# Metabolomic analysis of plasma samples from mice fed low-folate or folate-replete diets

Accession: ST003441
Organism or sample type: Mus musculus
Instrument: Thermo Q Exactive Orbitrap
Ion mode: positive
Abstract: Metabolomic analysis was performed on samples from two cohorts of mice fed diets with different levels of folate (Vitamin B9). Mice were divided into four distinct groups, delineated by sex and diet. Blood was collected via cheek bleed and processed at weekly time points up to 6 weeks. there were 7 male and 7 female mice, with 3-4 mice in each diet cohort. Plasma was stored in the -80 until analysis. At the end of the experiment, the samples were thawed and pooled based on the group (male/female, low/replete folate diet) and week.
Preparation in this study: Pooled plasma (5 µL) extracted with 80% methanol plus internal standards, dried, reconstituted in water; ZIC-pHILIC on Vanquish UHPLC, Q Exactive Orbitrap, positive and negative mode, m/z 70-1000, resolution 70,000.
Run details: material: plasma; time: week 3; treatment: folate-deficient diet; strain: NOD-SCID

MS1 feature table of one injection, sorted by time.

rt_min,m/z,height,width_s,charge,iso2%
8.33,212.080,2.3e5,32,-,-
8.33,890.232,2.0e5,18,-,-
8.33,781.253,1.6e5,8,-,-
8.33,343.161,1.3e5,9,-,-
8.33,166.123,8.7e4,11,-,-
8.35,106.088,4.6e5,18,-,-
8.35,782.672,2.7e5,11,-,-
8.35,520.776,1.7e5,13,-,-
8.35,927.461,1.7e5,15,-,-
8.35,988.366,1.4e5,12,-,-
8.35,853.312,1.3e5,19,-,-
8.35,269.111,1.1e5,8,-,-
8.37,348.176,4.5e5,17,-,-
8.37,168.077,3.0e5,11,-,-
8.37,393.758,2.7e5,19,-,-
8.37,263.175,2.0e5,21,-,-
8.39,204.056,4.2e5,19,-,-
8.39,874.816,2.7e5,18,-,-
8.41,988.922,5.8e5,13,-,-
8.41,743.591,5.5e5,5,-,-
8.41,184.064,5.2e5,13,-,-
8.41,317.174,4.7e5,18,-,-
8.41,676.128,4.6e5,9,-,-
8.41,334.140,2.8e5,11,-,-
8.41,872.326,2.8e5,12,-,-
8.41,520.275,2.0e5,22,-,-
8.41,252.049,1.9e5,71,-,-
8.41,889.728,1.9e5,20,-,-
8.41,70.065,1.6e5,25,-,-
8.41,142.134,1.1e5,12,-,-
8.43,247.058,3.9e5,9,-,-
8.43,826.157,2.8e5,15,-,-
8.43,853.368,2.3e5,9,-,-
8.43,853.557,1.9e5,9,-,-
8.45,231.048,5.1e5,12,-,-
8.45,288.192,4.5e5,12,-,-
8.45,889.930,3.8e5,15,-,-
8.45,201.639,2.5e5,13,-,-
8.45,417.234,2.3e5,16,-,-
8.45,181.008,2.2e5,6,-,-
